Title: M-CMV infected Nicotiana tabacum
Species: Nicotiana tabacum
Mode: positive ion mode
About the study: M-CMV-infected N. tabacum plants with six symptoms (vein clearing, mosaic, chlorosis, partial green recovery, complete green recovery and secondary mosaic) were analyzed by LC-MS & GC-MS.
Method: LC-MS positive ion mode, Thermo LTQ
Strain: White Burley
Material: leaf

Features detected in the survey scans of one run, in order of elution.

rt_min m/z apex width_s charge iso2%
0.66 184.1 2.9e5 1 - -
0.67 120.1 4.2e5 2 1 -
0.67 321.0 1.6e5 2 - -
0.67 307.0 1.1e5 2 - -
0.67 277.0 8.8e4 2 - -
0.67 170.0 5.6e5 3 - -
0.67 339.2 2.1e5 3 1 -
0.67 188.0 1.8e5 3 1 -
0.67 375.0 1.6e5 3 1 -
0.68 148.0 1.8e6 3 1 -
0.68 357.1 3.4e5 3 1 -
0.68 290.9 1.6e5 2 - -
0.68 84.0 1.4e5 2 - -
0.68 334.9 1.1e5 3 1 -
0.69 202.0 3.1e5 3 1 -
0.69 356.3 1.8e5 3 - -
0.69 187.2 1.1e5 3 - -
0.69 205.1 1.1e6 4 1 5
0.69 204.2 2.3e5 3 - -
0.69 176.1 8.0e4 2 - -
0.69 350.1 7.6e4 3 1 7
0.70 169.0 4.8e5 3 - -
0.70 286.0 1.6e5 4 - -
0.70 145.1 1.3e5 3 - -
0.70 325.1 8.1e4 2 1 18
0.71 198.0 9.6e5 3 1 3
0.71 163.0 4.1e5 3 1 -
0.71 309.3 1.4e5 3 - -
0.71 194.9 7.4e4 3 - -
0.72 118.1 3.7e5 2 1 -
0.72 137.0 5.1e5 2 - -
0.73 138.0 3.5e5 2 1 -
0.73 154.0 3.0e5 2 1 -
0.73 191.1 1.3e5 2 - -
0.73 179.2 7.5e4 2 - -
0.74 93.0 1.9e5 4 1 2
0.74 374.3 1.8e5 2 - -
0.74 160.1 1.4e5 2 - -
0.75 116.0 1.0e6 2 1 -
0.75 150.1 9.9e4 2 - -
0.75 434.1 8.4e5 3 1 4
0.75 193.0 5.5e5 3 1 -
0.75 85.9 4.4e5 2 1 -
0.75 417.0 3.0e5 2 1 3
0.75 850.0 1.1e5 2 1 9
0.76 255.1 1.3e5 2 - -
0.77 272.1 6.7e5 2 1 -
0.77 226.1 4.2e5 3 1 -
0.77 98.0 2.4e5 2 - -
0.78 286.2 5.4e5 2 1 4
0.79 118.0 1.4e5 2 - -
0.80 225.0 1.6e5 2 - -
0.80 401.7 8.7e4 2 1 -
0.80 274.2 8.6e4 3 1 -
0.81 210.1 3.0e6 2 1 2
0.81 131.1 4.2e5 2 1 -
0.81 242.0 2.6e5 6 1 -
0.81 184.1 7.5e4 2 - -
0.82 175.2 2.2e5 2 1 -
0.82 174.1 1.0e5 2 - -
0.83 360.1 9.2e5 2 1 3
0.83 701.9 1.3e5 1 1 9
0.83 677.0 6.9e4 2 1 6
0.83 335.2 2.3e5 2 1 4
0.84 255.1 5.6e5 2 1 3
0.84 168.1 1.1e5 3 - -
0.84 144.1 2.0e5 2 - -
0.85 150.1 2.5e5 2 - -
0.86 84.0 6.0e5 2 1 -
0.86 172.1 1.6e5 3 1 -
0.86 272.2 1.1e5 2 1 -
0.87 102.0 6.7e5 2 1 -
0.87 330.2 1.8e5 2 1 3
0.88 256.1 7.2e4 2 - -
0.88 152.0 3.2e6 3 1 -
0.88 135.0 6.1e5 3 - -
0.88 322.0 2.3e5 4 1 -
0.91 136.0 5.7e6 2 1 -
0.92 330.2 1.6e5 2 1 -
0.93 91.0 9.7e4 13 - -
0.95 146.1 4.3e5 2 1 -
0.96 118.0 2.1e6 2 1 1
0.96 244.1 3.9e5 2 1 -
0.96 487.1 8.1e4 1 1 -
0.98 515.4 8.9e4 2 1 9
0.99 130.1 1.5e5 2 - -
0.99 256.1 4.6e5 2 1 4
0.99 242.1 1.4e5 2 1 -
1.05 168.0 3.4e5 2 - -
1.05 132.1 2.4e5 2 - -
1.08 170.0 6.2e6 2 1 1
1.08 338.9 3.5e5 2 1 -
1.08 338.2 7.0e4 2 - -
1.09 149.1 1.5e6 2 1 -
1.11 102.1 2.9e5 2 - -
1.11 240.1 2.3e5 2 1 -
1.12 153.0 2.3e7 2 1 5
1.12 304.9 9.9e5 2 1 12
1.12 304.1 2.6e5 2 - -
1.12 225.9 7.4e4 2 1 13
1.13 150.0 3.2e5 2 1 -
1.15 356.1 1.0e5 2 1 -
1.16 179.2 1.3e5 2 - -
1.16 114.1 8.8e4 2 - -
1.17 163.1 6.2e7 2 1 1
1.17 324.8 1.8e6 2 1 3
1.17 324.1 4.6e5 2 - -
1.17 361.0 1.7e5 2 1 -
1.17 235.8 1.4e5 5 - -
1.17 195.1 7.2e4 2 - -
1.20 93.0 6.1e5 4 1 -
1.20 222.0 3.6e5 2 - -
1.21 438.0 1.7e5 6 - -
1.22 323.9 8.7e4 6 - -
1.23 360.9 1.5e5 3 - -
1.26 193.0 2.3e5 6 - -
1.26 401.7 2.0e5 6 - -
1.26 401.1 1.1e5 3 - -
1.27 210.0 2.6e6 5 1 2
1.27 515.4 2.8e5 2 1 -
1.29 202.1 7.3e5 2 1 -
1.32 179.1 5.1e5 2 1 -
1.32 124.0 1.9e5 2 - -
1.32 256.1 9.6e4 2 1 -
1.32 161.1 4.4e6 2 1 -
1.32 332.3 3.4e5 2 1 3
1.32 233.9 9.1e4 2 1 -
1.32 320.9 8.1e4 1 - -
1.33 130.0 1.3e5 2 1 -
1.33 147.0 1.1e5 3 - -
1.33 321.9 6.9e4 2 - -
1.33 515.4 7.2e4 1 1 -
1.36 96.1 2.3e5 6 - -
1.37 186.0 6.4e6 2 1 2
1.37 138.0 3.0e6 2 1 1
1.37 371.1 6.4e5 2 1 6
1.37 323.0 1.0e5 2 - -
1.37 370.3 7.9e4 2 - -
1.38 182.1 7.3e5 2 1 4
1.38 367.0 1.3e5 2 1 6
1.38 179.1 3.1e5 2 - -
1.39 245.0 8.8e5 2 1 -
1.39 488.9 4.6e5 2 1 5
1.39 261.9 1.2e5 2 1 -
1.41 330.2 8.6e4 2 1 -
1.41 91.0 7.9e4 17 - -
1.42 256.1 3.0e5 2 1 5
1.42 136.0 1.3e5 2 - -
1.42 95.6 9.3e4 4 - -
1.45 204.9 4.9e5 2 1 -
1.45 188.1 1.1e5 2 - -
1.45 168.1 8.8e4 2 - -
1.46 96.0 2.5e5 3 - -
1.47 166.0 1.8e5 3 - -
1.47 176.1 1.2e5 2 1 -
1.48 132.0 2.2e6 2 1 1
1.48 304.1 7.6e4 9 1 14
1.49 279.1 2.6e5 9 1 6
1.49 268.2 1.0e5 2 - -
1.53 135.0 3.0e7 2 1 1
1.53 269.0 1.8e6 2 1 2
1.53 268.3 2.9e5 2 - -
1.53 348.2 2.5e5 2 1 -
1.53 208.0 1.8e5 2 - -
1.53 413.1 9.1e4 2 1 -
1.54 412.9 9.8e4 3 1 4
1.54 132.1 2.0e6 2 1 -
1.54 266.0 2.3e5 3 1 -
1.56 284.1 1.0e5 1 1 -
1.57 180.1 9.2e4 9 - -
1.58 163.1 7.7e5 10 1 -
1.58 168.0 2.2e5 2 - -
1.58 91.0 7.4e4 10 - -
1.58 375.3 7.3e4 2 1 -
1.58 126.0 1.5e5 2 1 -
1.61 96.1 3.9e5 5 - -
1.61 210.0 8.6e4 18 - -
1.64 169.1 2.6e5 2 - -
1.65 237.8 4.4e5 2 1 -
1.65 474.4 2.8e5 2 1 4
1.66 88.0 1.2e5 2 - -
1.68 270.1 1.4e5 2 1 -
1.69 328.0 8.6e4 2 1 -
1.70 96.1 5.0e5 3 - -
1.71 88.0 1.1e7 2 1 -
1.71 160.9 1.8e5 2 - -
1.71 211.0 7.5e4 2 - -
1.73 95.6 2.2e5 4 - -
1.76 789.6 9.2e4 2 1 9
1.77 270.1 2.7e5 2 1 -
1.77 282.1 2.2e5 3 1 -
1.79 236.9 8.9e4 3 1 -
1.81 220.0 7.9e5 2 1 7
1.81 439.1 9.6e4 1 - -
1.87 627.5 1.2e5 2 1 6
1.87 185.0 8.7e4 2 - -
1.90 174.1 7.6e6 2 1 1
1.90 173.1 3.3e6 2 - -
1.90 172.1 2.1e6 2 - -
1.90 347.1 3.4e5 2 1 4
1.90 346.2 3.1e5 2 - -
1.90 345.2 2.5e5 2 - -
1.90 195.2 7.9e4 3 - -
1.91 171.1 8.3e5 2 - -
1.91 344.2 1.6e5 1 - -
1.91 243.2 1.2e5 2 - -
1.92 627.6 7.2e4 2 1 -
1.92 166.0 7.9e6 2 1 1
1.92 330.9 4.5e5 2 1 3
1.92 188.1 1.1e5 2 - -
1.99 194.9 1.6e5 2 - -
2.00 122.0 6.6e6 2 1 -
2.00 242.9 1.4e5 2 1 -
2.00 400.0 7.5e4 3 1 -
2.03 348.0 1.1e5 2 1 -
2.04 212.1 7.5e4 2 - -
2.05 184.1 9.0e4 2 - -
2.06 178.2 6.9e4 6 - -
2.07 316.3 1.3e5 2 1 -
2.09 220.1 6.6e5 2 1 2
2.09 242.1 7.6e4 2 1 -
2.14 250.2 1.2e5 2 1 -
2.15 448.3 2.9e5 2 1 4
2.15 251.9 1.4e5 2 - -
2.15 229.0 8.1e4 2 - -
2.18 105.8 7.1e4 31 - -
2.20 319.3 3.6e5 2 1 4
2.20 95.6 2.5e5 17 - -
2.23 298.1 1.3e5 2 1 -
2.24 161.0 2.9e5 2 - -
2.24 438.3 8.4e4 2 1 -
2.25 387.0 2.6e5 2 1 -
2.25 579.2 2.6e5 3 1 -
2.26 210.1 9.6e6 2 1 2
2.26 419.2 1.3e6 2 1 6
2.26 209.3 1.2e6 2 - -
2.26 418.4 3.4e5 3 - -
2.26 579.1 1.6e5 3 1 -
2.26 836.6 9.0e4 3 - -
2.27 232.1 7.6e4 3 - -
2.27 417.5 6.9e4 1 - -
2.28 205.1 7.6e5 2 1 -
2.30 298.1 9.1e4 2 1 -
2.30 316.3 4.3e5 2 1 -
2.31 256.1 6.9e4 2 1 -
2.33 295.1 8.8e4 2 - -
2.34 545.2 2.7e5 2 1 5
2.35 194.0 1.1e5 2 - -
2.36 387.0 5.8e5 2 1 5
2.36 392.2 1.1e5 2 1 -
2.36 342.1 7.6e4 2 1 -
2.36 130.1 7.3e5 2 1 -
2.36 300.2 7.2e4 3 - -
2.38 318.2 1.4e5 2 1 -
2.39 231.2 1.5e5 2 - -
2.42 174.2 7.7e4 2 - -
2.45 96.0 7.0e5 16 - -
2.48 295.0 9.6e4 3 - -
2.50 262.3 1.2e5 2 1 7
2.53 114.0 4.8e5 2 1 -
2.53 300.2 8.8e4 2 - -
2.61 197.1 1.1e6 2 - -
2.61 198.1 3.8e5 2 1 -
2.61 214.0 9.5e4 2 - -
2.61 219.1 7.4e4 2 - -
2.62 195.9 1.7e5 21 - -
2.63 404.0 3.7e5 2 1 -
2.63 409.3 7.1e4 2 1 -
2.63 284.1 8.7e4 2 1 30
2.64 170.1 9.1e5 2 1 -
2.64 187.0 7.0e5 2 1 -
2.64 359.0 4.1e5 2 - -
2.64 360.1 2.3e5 2 1 6
2.64 337.0 1.2e5 2 - -
2.64 358.2 1.1e5 1 - -
2.64 336.3 8.4e4 2 - -
2.64 338.0 8.2e4 2 - -
2.65 169.1 3.7e6 2 - -
2.65 186.0 2.4e6 2 - -
2.65 191.1 4.1e5 2 1 4
2.65 254.1 8.9e4 2 - -
2.65 168.2 5.0e5 2 - -
2.65 353.0 3.1e5 2 1 -
2.65 375.0 1.8e5 1 - -
2.65 376.1 8.8e4 2 1 -
2.65 324.2 8.6e4 2 1 -
2.66 390.3 1.5e5 3 - -
2.67 185.1 9.3e6 2 - -
2.67 368.9 4.0e6 2 1 3
2.67 201.9 2.8e6 2 1 -
2.67 391.0 1.1e6 2 1 2
2.67 207.1 6.4e5 2 1 -
2.67 368.0 5.9e5 2 - -
2.67 385.5 3.3e5 2 - -
2.67 606.2 1.0e5 2 1 27
2.67 384.4 7.6e4 1 - -
2.67 291.3 7.5e4 2 1 15
2.67 623.2 1.5e5 3 1 12
2.67 200.4 8.9e4 2 - -
2.67 574.6 7.3e4 2 - -
2.67 206.2 7.2e4 2 - -
2.72 357.6 7.0e4 2 - -
2.72 344.2 1.0e5 2 1 14
2.72 347.3 1.0e5 2 1 13
2.75 95.6 3.0e5 4 - -
2.78 200.0 2.9e7 2 1 -
2.78 202.0 9.3e6 2 1 1
2.78 398.9 1.2e6 2 1 -
2.78 400.9 8.9e5 2 1 13
2.78 398.2 2.1e5 2 - -
2.78 222.1 1.5e5 2 1 -
2.78 272.8 1.4e5 2 - -
2.78 477.9 1.4e5 2 1 -
2.78 82.8 6.9e4 3 - -
2.78 583.0 1.0e5 2 1 28
2.78 406.3 8.4e4 4 - -
2.78 224.1 8.0e4 2 - -
2.80 96.1 6.7e5 11 - -
2.82 430.4 9.1e4 2 1 20
2.83 266.1 8.7e4 2 1 -
2.83 370.1 8.1e4 2 1 13
2.84 169.1 2.5e5 4 - -
2.84 312.2 1.0e5 2 1 12
2.85 163.1 3.6e5 33 - -
2.86 252.1 1.5e5 2 1 9
2.86 257.2 1.4e5 2 - -
2.86 95.7 4.7e5 7 - -
2.87 188.1 1.6e5 2 1 -
2.88 288.1 3.0e5 2 1 6
2.88 293.2 6.9e4 2 - -
2.89 388.3 8.1e4 2 1 28
2.91 700.2 1.4e5 2 1 7
2.91 312.1 1.4e5 2 1 -
2.96 365.2 7.2e4 2 1 -
2.96 377.3 3.2e5 2 1 5
2.96 124.0 7.7e4 12 - -
2.98 490.0 1.5e5 2 - -
2.99 244.0 9.1e6 2 1 -
2.99 246.0 8.4e6 2 1 1
2.99 490.8 2.4e5 2 1 -
2.99 486.9 1.8e5 2 - -
2.99 266.1 1.1e5 2 - -
2.99 268.1 1.1e5 2 1 -
3.00 231.2 7.7e4 2 - -
3.03 197.1 6.1e5 2 - -
3.03 198.1 1.8e5 3 - -
3.03 218.1 9.4e4 2 - -
3.03 214.0 8.8e4 4 - -
3.03 219.1 8.7e4 2 - -
3.04 196.1 6.3e5 2 - -
3.04 432.3 2.6e5 2 1 8
3.04 212.9 1.2e5 2 - -
3.04 195.2 7.4e4 4 - -
3.05 96.0 9.8e5 7 - -
3.05 406.2 2.5e5 2 1 6
3.05 411.3 7.5e4 2 1 -
3.06 304.1 1.1e5 26 1 -
3.06 443.4 7.9e4 2 1 -
3.08 370.2 7.8e4 2 1 -
3.10 95.6 3.1e5 5 - -
3.10 401.0 2.2e5 6 1 -
3.12 218.0 8.4e4 2 - -
3.13 102.0 1.2e5 137 - -
3.14 423.3 7.6e4 2 1 10
3.14 201.2 1.2e5 2 - -
3.16 537.1 2.4e5 2 1 8
3.17 238.2 7.8e4 2 - -
3.21 688.3 6.9e4 2 1 -
3.22 234.1 7.6e6 2 1 2
3.22 217.2 1.2e6 2 1 -
3.22 455.1 6.7e5 2 1 4
3.22 449.7 5.0e5 3 1 -
3.22 239.1 3.5e5 3 1 -
3.22 704.3 1.9e5 2 1 11
3.22 139.1 9.5e4 2 - -
3.23 454.4 7.4e4 2 - -
3.25 188.1 2.4e5 2 - -
3.25 210.1 9.1e4 2 - -
3.25 214.1 7.7e4 2 - -
3.26 266.1 8.2e5 2 1 -
3.26 271.1 1.4e5 2 1 -
3.27 172.2 9.0e4 3 - -
3.29 236.1 2.1e6 2 1 2
3.29 241.1 2.1e5 2 - -
3.29 159.1 1.2e5 2 1 -
3.30 218.9 9.2e4 2 - -
3.32 225.1 1.3e5 2 - -
3.33 321.0 2.1e5 1 1 6
3.33 338.0 1.0e5 2 - -
3.33 343.3 9.3e4 2 1 -
3.34 304.1 1.1e5 22 - -
3.35 688.3 8.1e4 2 1 15
3.35 704.2 1.5e5 2 1 11
3.39 321.2 1.7e5 2 1 6
3.40 96.0 1.1e6 20 - -
3.43 270.1 7.3e4 4 1 -
3.44 298.0 7.5e4 2 1 30
3.45 151.1 1.5e6 2 1 2
3.46 150.1 1.3e5 2 - -
3.47 214.0 2.4e5 2 1 -
